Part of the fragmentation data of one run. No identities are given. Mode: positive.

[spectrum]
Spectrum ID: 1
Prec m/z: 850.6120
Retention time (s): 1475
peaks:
95.0765 [0.071]
117.0902 [0.074]
133.0886 [0.055]
285.2284 [0.053]
288.2560 [0.058]
309.2076 [0.069]
317.2061 [0.058]
350.2566 [0.074]
351.2037 [0.058]
353.2397 [0.057]
362.0906 [0.059]
365.2128 [0.058]
377.2526 [0.059]
397.3659 [0.054]
398.4047 [0.063]
412.2664 [0.059]
423.1968 [0.063]
424.2978 [0.063]
437.3282 [0.079]
451.3199 [0.098]
452.3407 [0.054]
453.3636 [0.059]
459.2281 [0.081]
465.2862 [0.055]
471.2337 [0.057]
477.2529 [0.082]
527.3740 [0.059]
527.8926 [0.063]
574.3381 [0.055]
699.4335 [0.065]
790.6849 [0.059]
791.5934 [0.070]
833.5579 [0.198]
834.5866 [0.612]
835.5711 [0.082]
850.6182 [1.000]

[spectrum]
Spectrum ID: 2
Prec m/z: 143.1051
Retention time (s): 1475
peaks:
96.1966 [0.203]
112.0132 [1.000]
113.0220 [0.594]

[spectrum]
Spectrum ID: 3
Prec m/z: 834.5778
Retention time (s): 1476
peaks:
292.1347 [0.108]
299.2620 [0.111]
320.2231 [0.121]
345.1177 [0.108]
355.2345 [0.198]
362.1301 [0.113]
370.1672 [0.113]
383.2225 [0.116]
384.1361 [0.108]
404.0503 [0.131]
404.2028 [0.141]
407.1796 [0.111]
411.0721 [0.129]
439.2793 [0.118]
447.2416 [0.108]
459.2805 [0.136]
461.3112 [0.118]
488.2939 [0.108]
505.3040 [0.116]
511.1996 [0.129]
511.3229 [0.167]
523.2752 [0.118]
538.2051 [0.108]
539.2340 [0.116]
539.3845 [0.131]
542.2126 [0.108]
552.5632 [0.136]
621.2731 [0.111]
654.3466 [0.113]
673.3150 [0.113]
677.3112 [0.111]
817.5404 [0.152]
818.5407 [0.512]
819.7087 [0.111]
820.3611 [0.129]
834.5761 [1.000]

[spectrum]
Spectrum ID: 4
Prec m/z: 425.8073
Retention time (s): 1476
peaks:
93.0672 [0.466]
95.0819 [0.603]
98.9724 [0.435]
105.0582 [0.344]
111.1085 [0.336]
133.0977 [0.344]
145.0744 [0.351]
147.1690 [0.321]
234.2965 [0.374]
266.1661 [0.336]
274.2022 [0.366]
276.0596 [0.305]
277.2259 [0.450]
279.2068 [0.397]
282.2874 [0.473]
283.1911 [0.328]
293.1664 [0.511]
295.0365 [0.328]
315.1022 [0.397]
319.2620 [0.435]
321.2646 [0.389]
324.3282 [0.405]
325.3351 [0.374]
329.1342 [0.519]
335.2311 [0.473]
337.2466 [0.359]
353.1881 [0.344]
355.2686 [1.000]
364.3374 [0.473]
373.2689 [0.748]
378.2974 [0.542]
389.1783 [0.328]
391.2741 [0.534]
408.3173 [0.328]
410.2883 [0.420]
423.2955 [0.977]

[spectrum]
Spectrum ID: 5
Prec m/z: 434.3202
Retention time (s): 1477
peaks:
91.0433 [0.680]
94.0670 [0.328]
105.0663 [0.680]
111.0509 [0.824]
122.0869 [0.416]
133.0856 [0.560]
265.1737 [0.384]
274.1609 [0.328]
277.1480 [0.384]
277.2303 [0.608]
279.1207 [0.376]
279.2255 [0.352]
280.2548 [0.320]
283.1826 [0.344]
291.1939 [0.920]
295.2271 [0.568]
296.0070 [0.368]
296.1824 [0.384]
296.2428 [0.360]
298.0273 [0.360]
308.1801 [0.360]
309.2037 [0.576]
310.1970 [0.464]
320.8544 [0.328]
321.1247 [0.400]
327.2254 [0.592]
341.2680 [0.328]
349.2156 [0.352]
371.2112 [0.376]
373.3040 [0.376]
414.3134 [0.616]
416.2795 [0.424]
417.1660 [0.408]
418.3015 [0.408]
419.8558 [0.328]
432.2723 [1.000]

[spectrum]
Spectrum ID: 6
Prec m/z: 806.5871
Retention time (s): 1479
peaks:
93.0664 [0.015]
117.0849 [0.018]
133.0771 [0.018]
177.0970 [0.013]
273.2023 [0.017]
287.2482 [0.052]
288.2621 [0.014]
325.1721 [0.015]
353.2033 [0.027]
354.2160 [0.018]
369.3636 [0.014]
392.2365 [0.014]
393.3209 [0.025]
397.2210 [0.018]
407.2582 [0.032]
409.2774 [0.014]
423.2907 [0.043]
424.2882 [0.029]
425.2027 [0.021]
431.2770 [0.017]
449.2874 [0.014]
454.2682 [0.014]
481.1833 [0.013]
510.2774 [0.018]
511.3106 [0.053]
512.2336 [0.022]
517.2145 [0.014]
540.9429 [0.016]
550.4883 [0.016]
635.3849 [0.022]
645.4794 [0.017]
789.5638 [0.161]
790.5427 [0.185]
791.5698 [0.066]
792.5370 [0.032]
806.5819 [1.000]

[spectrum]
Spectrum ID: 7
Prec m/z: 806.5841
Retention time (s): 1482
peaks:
133.0802 [0.013]
279.2225 [0.016]
287.1542 [0.011]
287.2568 [0.017]
288.2839 [0.013]
309.2018 [0.023]
310.2192 [0.011]
324.3174 [0.012]
339.2717 [0.011]
348.1691 [0.014]
407.2281 [0.026]
412.2574 [0.011]
423.2783 [0.053]
424.2980 [0.012]
441.2612 [0.016]
449.3650 [0.011]
453.2881 [0.015]
463.3678 [0.013]
482.4753 [0.011]
485.3013 [0.021]
510.3093 [0.016]
511.2928 [0.039]
512.2694 [0.013]
529.3304 [0.019]
547.3207 [0.011]
573.3605 [0.014]
619.5649 [0.016]
635.3612 [0.016]
637.3884 [0.011]
657.4155 [0.013]
672.3724 [0.015]
789.5518 [0.154]
790.5551 [0.232]
791.5691 [0.057]
792.5860 [0.014]
806.5849 [1.000]

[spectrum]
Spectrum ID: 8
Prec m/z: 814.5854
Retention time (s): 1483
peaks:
307.2043 [0.077]
311.2447 [0.074]
313.2279 [0.077]
317.2217 [0.167]
319.2330 [0.285]
323.1870 [0.091]
335.2394 [0.301]
336.2358 [0.369]
337.2485 [0.256]
353.2438 [0.921]
354.2466 [0.782]
355.2595 [1.000]
356.2611 [0.670]
357.2689 [0.086]
371.2537 [0.313]
372.2738 [0.144]
390.2759 [0.144]
484.3781 [0.107]
518.3047 [0.100]
521.3030 [0.165]
743.5128 [0.388]
744.5266 [0.385]
745.5459 [0.107]
761.5376 [0.450]
762.5224 [0.810]
763.5523 [0.186]
764.5248 [0.072]
779.5118 [0.226]
780.5474 [0.355]
781.5472 [0.160]
797.5762 [0.251]
798.5641 [0.653]
798.8282 [0.145]
799.5828 [0.418]
800.5513 [0.081]
814.5786 [0.612]

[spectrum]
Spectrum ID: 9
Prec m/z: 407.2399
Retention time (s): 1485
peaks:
104.0699 [0.018]
105.0692 [0.179]
106.0772 [0.023]
110.0534 [0.043]
113.0557 [0.029]
117.0624 [0.018]
263.2208 [0.028]
266.1438 [0.023]
272.2647 [0.023]
279.2123 [0.019]
289.1029 [0.021]
293.2118 [0.019]
307.2157 [0.033]
308.0240 [0.021]
308.2050 [0.022]
309.1152 [0.023]
313.2946 [0.020]
323.2471 [0.023]
333.2174 [0.024]
334.3799 [0.022]
335.3236 [0.024]
336.2752 [0.023]
343.2675 [0.019]
353.2733 [0.023]
355.2913 [0.023]
357.2804 [0.021]
362.3002 [0.020]
365.0910 [0.026]
371.2240 [0.083]
372.2187 [0.030]
389.1637 [0.024]
389.3149 [0.025]
390.2842 [0.035]
391.3119 [0.022]
405.2826 [0.070]
407.2411 [1.000]

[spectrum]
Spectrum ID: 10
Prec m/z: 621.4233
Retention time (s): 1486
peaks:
255.2255 [0.014]
279.2378 [0.012]
297.2477 [0.007]
305.1060 [0.008]
307.1385 [0.046]
309.1633 [0.008]
319.2179 [0.053]
320.2191 [0.019]
323.1964 [0.008]
325.1186 [0.007]
326.1284 [0.008]
337.2735 [0.007]
338.1274 [0.007]
339.2729 [0.007]
353.2469 [0.008]
355.2609 [0.008]
357.3070 [0.009]
365.1794 [0.013]
371.2014 [0.007]
373.2724 [0.021]
387.2595 [0.008]
400.3112 [0.008]
407.2196 [0.007]
414.2954 [0.013]
459.2538 [0.010]
481.7135 [0.008]
486.3834 [0.012]
490.3906 [0.009]
504.2766 [0.009]
528.3322 [0.007]
586.3690 [0.007]
601.3794 [0.010]
604.3561 [0.015]
618.3316 [0.007]
619.3956 [0.024]
621.4155 [1.000]

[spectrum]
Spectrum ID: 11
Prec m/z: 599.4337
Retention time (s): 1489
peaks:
150.1658 [0.135]
277.2023 [0.117]
279.2290 [0.131]
313.2654 [0.219]
317.1922 [0.125]
319.2396 [0.121]
323.2193 [0.119]
327.1933 [0.193]
327.2905 [0.137]
338.2678 [0.117]
342.1736 [0.125]
343.2014 [0.203]
344.1854 [0.211]
355.2623 [0.276]
356.2665 [0.519]
357.2682 [0.149]
361.2044 [0.461]
371.2469 [0.185]
383.3197 [0.485]
384.3077 [0.288]
393.2860 [0.266]
397.2225 [0.111]
407.2578 [0.227]
413.2806 [0.229]
414.3050 [0.185]
447.3156 [0.125]
564.3062 [0.155]
571.4599 [0.324]
572.4330 [0.149]
580.4394 [0.193]
581.4292 [1.000]
582.4333 [0.581]
583.4393 [0.119]
584.4318 [0.199]
597.4438 [0.246]
599.4255 [0.755]

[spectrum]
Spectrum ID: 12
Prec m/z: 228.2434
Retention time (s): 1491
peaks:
98.9741 [0.248]
102.0899 [1.000]
109.0871 [0.230]
113.0348 [0.354]
116.0962 [0.142]
129.1329 [0.204]
141.0956 [0.310]
182.0835 [0.327]

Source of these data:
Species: Niallia circulans
Mass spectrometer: micrOTOF-Q II
Preparation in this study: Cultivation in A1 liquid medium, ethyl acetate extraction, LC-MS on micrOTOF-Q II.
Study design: Marine bacterial isolates were grown in A1 liquid medium and extracted with ethyl acetate for molecular networking. The runs cover different isolates plus a medium control.
This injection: material: culture extract; medium: A1 liquid medium; extract: ethyl acetate
Title: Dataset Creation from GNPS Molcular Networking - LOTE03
